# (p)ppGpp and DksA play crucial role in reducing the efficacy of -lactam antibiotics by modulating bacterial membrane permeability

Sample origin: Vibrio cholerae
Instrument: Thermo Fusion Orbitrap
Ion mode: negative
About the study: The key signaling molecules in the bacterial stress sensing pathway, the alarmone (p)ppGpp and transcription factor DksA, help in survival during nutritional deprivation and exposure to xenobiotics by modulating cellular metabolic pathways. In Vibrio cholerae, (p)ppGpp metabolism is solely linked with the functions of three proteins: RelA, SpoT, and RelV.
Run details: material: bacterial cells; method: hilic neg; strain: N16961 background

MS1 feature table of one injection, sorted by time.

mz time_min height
755.9538 7.35 1.8e4
587.4768 7.35 1.2e4
720.9508 7.35 1.2e4
104.9537 7.35 1.1e4
282.9759 7.38 4.8e4
198.9756 7.38 4.0e4
141.0560 7.38 3.7e4
141.1157 7.38 3.7e4
743.9726 7.38 3.6e4
579.9663 7.38 3.5e4
647.9724 7.38 3.4e4
710.4808 7.38 3.1e4
364.9610 7.38 3.1e4
885.9652 7.38 3.1e4
628.4774 7.38 2.9e4
446.9819 7.38 2.9e4
884.9568 7.38 2.8e4
673.0283 7.38 2.8e4
784.9748 7.38 2.8e4
764.9771 7.38 2.5e4
682.9742 7.38 2.4e4
222.9785 7.38 2.4e4
446.9639 7.38 2.4e4
140.9769 7.38 2.1e4
468.9461 7.38 2.1e4
748.9458 7.38 2.0e4
705.9851 7.38 2.0e4
266.9630 7.38 2.0e4
688.9741 7.38 1.9e4
223.0601 7.38 1.9e4
140.0089 7.38 1.8e4
127.0182 7.38 1.7e4
528.9672 7.38 1.7e4
504.9709 7.38 1.6e4
436.9647 7.38 1.2e4
702.9710 7.41 4.6e4
772.9945 7.41 4.5e4
533.9929 7.41 4.5e4
657.4989 7.41 4.4e4
142.9959 7.41 4.2e4
803.9632 7.41 4.2e4
594.9898 7.41 3.9e4
832.9844 7.41 3.9e4
912.9517 7.41 3.7e4
577.0098 7.41 3.4e4
616.4970 7.41 3.4e4
620.9678 7.41 3.3e4
567.9858 7.41 3.3e4
545.9725 7.41 3.2e4
895.0199 7.41 3.1e4
225.1109 7.41 3.0e4
606.9712 7.41 2.8e4
553.0117 7.41 2.7e4
830.9493 7.41 2.7e4
82.0032 7.41 2.6e4
897.5294 7.41 2.5e4
691.4926 7.41 2.5e4
966.9602 7.41 2.4e4
484.9775 7.41 2.3e4
717.9663 7.41 2.3e4
628.9659 7.41 2.2e4
430.9693 7.41 2.1e4
658.9763 7.41 2.1e4
512.9870 7.41 2.0e4
729.9757 7.41 1.9e4
950.9294 7.41 1.9e4
676.9645 7.41 1.8e4
316.9843 7.41 1.8e4
623.9821 7.41 1.7e4
594.9757 7.41 1.6e4
223.9090 7.41 1.5e4
113.9933 7.41 1.5e4
222.1363 7.41 1.5e4
938.9482 7.41 1.5e4
703.4730 7.41 1.4e4
480.9904 7.41 1.3e4
382.9563 7.41 1.2e4
464.9590 7.41 1.1e4
109.9857 7.41 1.0e4
664.9840 7.44 3.5e4
746.9874 7.44 3.2e4
918.9802 7.44 3.0e4
635.9632 7.44 2.9e4
84.9905 7.44 2.8e4
942.9415 7.44 2.6e4
802.9539 7.44 2.6e4
770.9485 7.44 2.5e4
528.9852 7.44 2.3e4
712.9633 7.44 2.0e4
582.9808 7.44 1.9e4
518.9675 7.44 1.9e4
822.9616 7.44 1.4e4
337.2362 7.44 1.3e4
368.9769 7.47 3.5e4
598.9551 7.47 3.2e4
320.9712 7.47 3.1e4
494.9489 7.47 2.6e4
606.9991 7.47 2.3e4
630.9602 7.47 2.1e4
666.9430 7.47 1.8e4
658.9551 7.47 1.7e4
418.9744 7.47 1.7e4
860.9390 7.47 1.7e4
200.9726 7.47 1.5e4
286.9739 7.50 2.4e4
232.9656 7.50 2.4e4
204.9706 7.50 2.3e4
344.9584 7.53 4.3e4
384.9510 7.53 2.1e4
222.9368 7.53 1.2e4
74.9617 7.53 1.2e4
248.9396 7.53 8.8e3
330.9427 7.53 8.6e3
117.9757 7.53 4.9e3
376.9637 7.56 2.2e4
220.9446 7.56 2.1e4
442.9355 7.56 2.1e4
302.9478 7.56 1.8e4
524.9387 7.56 1.6e4
336.9454 7.56 1.6e4
320.9140 7.56 1.5e4
118.9516 7.56 1.4e4
402.9170 7.56 1.3e4
484.9199 7.56 1.1e4
622.9158 7.56 1.1e4
582.8971 7.56 1.0e4
564.9310 7.56 9.8e3
418.9484 7.56 9.2e3
646.9342 7.56 7.6e3
458.8835 7.56 7.4e3
664.9011 7.56 6.3e3
704.9188 7.56 5.3e3
360.9324 7.59 2.4e4
94.9249 7.59 2.4e4
238.9108 7.59 2.0e4
318.9218 7.59 1.6e4
458.9668 7.59 1.4e4
119.9468 7.59 1.3e4
400.9250 7.59 1.1e4
434.9224 7.59 1.1e4
240.9080 7.59 8.8e3
376.8804 7.59 7.6e3
646.8769 7.59 7.4e3
474.8575 7.59 7.0e3
540.8869 7.59 6.7e3
622.8899 7.59 6.0e3
384.8936 7.59 5.9e3
654.8636 7.59 5.8e3
322.9112 7.59 5.6e3
420.8884 7.59 5.5e3
638.8061 7.59 5.5e3
540.8292 7.59 4.7e3
98.9667 7.62 3.7e4
294.9605 7.62 1.7e4
254.9422 7.62 1.2e4
540.9127 7.62 1.1e4
418.8908 7.62 1.1e4
500.8941 7.62 1.0e4
516.8678 7.62 9.3e3
598.8712 7.62 8.9e3
146.0457 7.62 8.8e3
180.8399 7.62 8.5e3
474.9408 7.62 8.2e3
298.9318 7.62 7.6e3
498.9022 7.62 7.1e3
338.9425 7.62 5.5e3
556.8603 7.62 5.1e3
356.8905 7.62 4.8e3
412.8751 7.62 4.6e3
278.9293 7.65 4.1e4
336.8880 7.65 1.6e4
352.9192 7.65 1.4e4
392.9378 7.65 1.3e4
207.0462 7.65 9.7e3
111.0273 7.65 9.1e3
396.9088 7.65 7.0e3
622.8326 7.65 6.5e3
229.0120 7.65 5.3e3
614.8451 7.68 7.5e3
372.8645 7.68 6.0e3
264.9136 7.68 6.0e3
580.9052 7.68 5.5e3
574.8273 7.68 5.3e3
416.8988 7.70 8.9e3
556.8865 7.70 7.1e3
220.8873 7.70 6.5e3
143.9155 7.70 6.5e3
510.7949 7.70 5.4e3
173.1182 7.70 5.0e3
712.8227 7.70 4.8e3
572.8345 7.70 4.8e3
474.8000 7.70 4.7e3
236.9186 7.73 2.4e4
176.8433 7.73 1.6e4
228.2051 7.73 1.6e4
458.9095 7.73 1.3e4
294.8773 7.73 9.1e3
630.8194 7.73 6.4e3
154.9750 7.73 6.0e3
302.8905 7.73 5.7e3
638.8897 7.73 5.7e3
498.8446 7.73 5.4e3
96.9219 7.73 4.6e3
92.9278 7.76 3.4e4
334.8958 7.76 1.5e4
434.8647 7.76 1.2e4
338.8853 7.76 8.1e3
312.8434 7.76 8.1e3
450.8963 7.76 7.9e3
490.8314 7.76 7.6e3
378.8856 7.76 6.6e3
180.0877 7.76 5.6e3
330.8719 7.76 5.6e3
518.8653 7.76 5.2e3
376.8231 7.76 5.0e3
380.8894 7.76 4.7e3
494.8861 7.76 4.7e3
514.8759 7.76 4.7e3
590.8016 7.76 4.6e3
254.8848 7.79 2.7e4
115.0035 7.79 1.2e4
532.8420 7.79 1.0e4
205.1598 7.79 7.8e3
392.8544 7.79 7.7e3
161.9445 7.79 6.2e3
508.7975 7.79 6.1e3
426.8518 7.79 5.8e3
265.1481 7.79 5.5e3
452.8940 7.79 5.0e3
194.9466 7.82 1.6e4
354.8593 7.82 1.2e4
256.8821 7.82 1.1e4
314.9058 7.82 8.7e3
191.0197 7.82 8.3e3
141.0920 7.82 6.1e3
154.9282 7.82 5.7e3
410.8201 7.82 5.7e3
171.0063 7.82 5.7e3
592.7977 7.82 4.9e3
400.8674 7.82 4.6e3
134.8945 7.85 4.3e4
115.0399 7.85 4.0e4
78.9589 7.85 1.3e4
375.2755 7.85 9.9e3
318.8644 7.85 8.1e3
375.2485 7.85 7.9e3
280.9274 7.85 6.3e3
387.2755 7.85 6.0e3
354.9166 7.85 4.6e3
310.8513 7.88 1.3e4
412.8178 7.88 5.6e3
123.0086 7.88 5.5e3
338.9889 7.91 4.1e4
434.2663 7.91 2.7e4
376.9063 7.91 2.1e4
270.9161 7.91 1.2e4
428.7919 7.91 9.8e3
436.8624 7.91 7.0e3
328.8748 7.91 6.7e3
388.8384 7.94 7.3e3
510.8600 7.94 6.3e3
428.8491 7.94 5.6e3
80.9166 7.94 5.2e3
139.0512 7.94 5.0e3
148.0515 7.94 4.9e3
128.9594 7.97 7.2e3
135.8947 7.97 6.7e3
608.7723 7.97 6.6e3
220.7929 7.97 5.4e3
238.9167 7.97 5.0e3
134.0471 8.00 3.9e4
259.0226 8.00 1.8e4
180.8399 8.00 9.8e3
135.0310 8.00 6.7e3
588.8084 8.00 5.8e3
572.7770 8.00 5.4e3
154.0621 8.03 1.7e4
408.8284 8.03 9.8e3
269.2488 8.03 8.6e3
185.1546 8.03 7.4e3
290.8613 8.03 6.4e3
624.7460 8.03 5.7e3
166.9936 8.03 5.2e3
144.1109 8.06 3.5e4
376.9449 8.06 7.5e3
534.8395 8.06 5.6e3
215.0328 8.06 4.7e3
134.8945 8.09 4.2e4
108.9018 8.09 3.8e4
178.8429 8.09 1.7e4
466.7871 8.09 4.9e3
85.0293 8.09 4.7e3
96.9220 8.09 4.6e3
328.8174 8.12 1.2e4
403.3068 8.12 6.1e3
143.9784 8.12 6.1e3
127.0148 8.15 5.1e3
236.8613 8.18 1.2e4
232.9755 8.18 1.0e4
304.7729 8.18 5.4e3
606.7763 8.18 5.3e3
406.9495 8.18 4.6e3
474.2217 8.21 8.0e3
272.9135 8.21 6.1e3
151.0512 8.21 5.9e3
257.2399 8.21 4.7e3
178.8404 8.24 1.2e4
435.2697 8.24 8.2e3
127.0763 8.24 5.6e3
163.0763 8.24 5.4e3
157.0517 8.24 5.4e3
194.9058 8.27 5.8e3
155.0713 8.27 5.3e3
221.0667 8.27 4.8e3
380.8895 8.27 4.8e3
352.8619 8.30 2.4e4
230.8403 8.30 9.8e3
490.9147 8.30 9.5e3
412.8829 8.30 7.5e3
420.2506 8.30 6.1e3
392.7969 8.30 6.0e3
177.0920 8.30 5.1e3
502.7247 8.30 4.7e3
368.8931 8.35 1.5e4
132.8677 8.35 9.8e3
212.8741 8.35 8.2e3
486.8155 8.35 6.8e3
530.8500 8.35 6.0e3
370.8907 8.38 8.7e3
426.7940 8.38 8.2e3
432.8728 8.38 7.5e3
468.8678 8.38 7.0e3
306.7702 8.38 5.0e3
115.0763 8.41 3.0e4
180.8399 8.41 9.9e3
87.0198 8.41 5.0e3
131.0825 8.44 2.4e4
130.0508 8.44 5.1e3
120.0565 8.47 5.7e3
504.7870 8.47 4.9e3
488.8130 8.47 4.7e3
144.1110 8.50 3.8e4
346.8460 8.50 8.5e3
134.8647 8.50 7.5e3
225.1861 8.50 7.1e3
378.9044 8.50 7.0e3
224.7904 8.50 6.2e3
191.1077 8.50 5.8e3
384.7839 8.50 5.6e3
143.0712 8.53 3.8e4
165.0192 8.53 2.4e4
227.1014 8.53 9.6e3
428.8568 8.53 7.3e3
279.2331 8.53 6.8e3
203.0569 8.53 6.2e3
248.8688 8.53 5.3e3
243.0754 8.56 1.4e4
219.0309 8.56 9.9e3
211.1340 8.56 5.8e3
474.8833 8.59 1.3e4
232.8374 8.59 7.7e3
346.9283 8.59 6.6e3
202.0264 8.59 5.4e3
136.9911 8.59 5.3e3
127.0011 8.62 4.8e4
173.1043 8.62 3.1e4
246.0499 8.62 5.1e3
116.0715 8.65 2.0e4
234.9759 8.65 1.3e4
135.0310 8.65 6.7e3
406.9494 8.65 4.9e3
242.9855 8.65 4.7e3
157.1233 8.68 3.1e4
624.7463 8.68 5.9e3
132.0566 8.68 5.8e3
230.8455 8.68 4.9e3
404.8123 8.71 7.0e3
136.9414 8.71 4.9e3
506.8053 8.74 7.0e3
320.7469 8.74 6.2e3
124.0515 8.74 5.3e3
117.9546 8.74 4.9e3
344.8487 8.77 9.2e3
416.8413 8.77 6.6e3
392.7970 8.77 4.9e3
101.0242 8.80 4.9e4
83.0249 8.83 3.3e4
330.8797 8.83 8.4e3
159.9922 8.83 6.0e3
404.7471 8.83 4.9e3
108.0204 8.83 4.7e3
468.7922 8.92 5.3e3
134.0471 8.95 3.8e4
134.9444 8.95 6.0e3
584.7926 8.95 5.7e3
476.8626 8.95 5.4e3
170.9021 8.97 1.1e4
326.1108 8.97 7.1e3
312.8487 8.97 7.0e3
148.0515 8.97 6.3e3
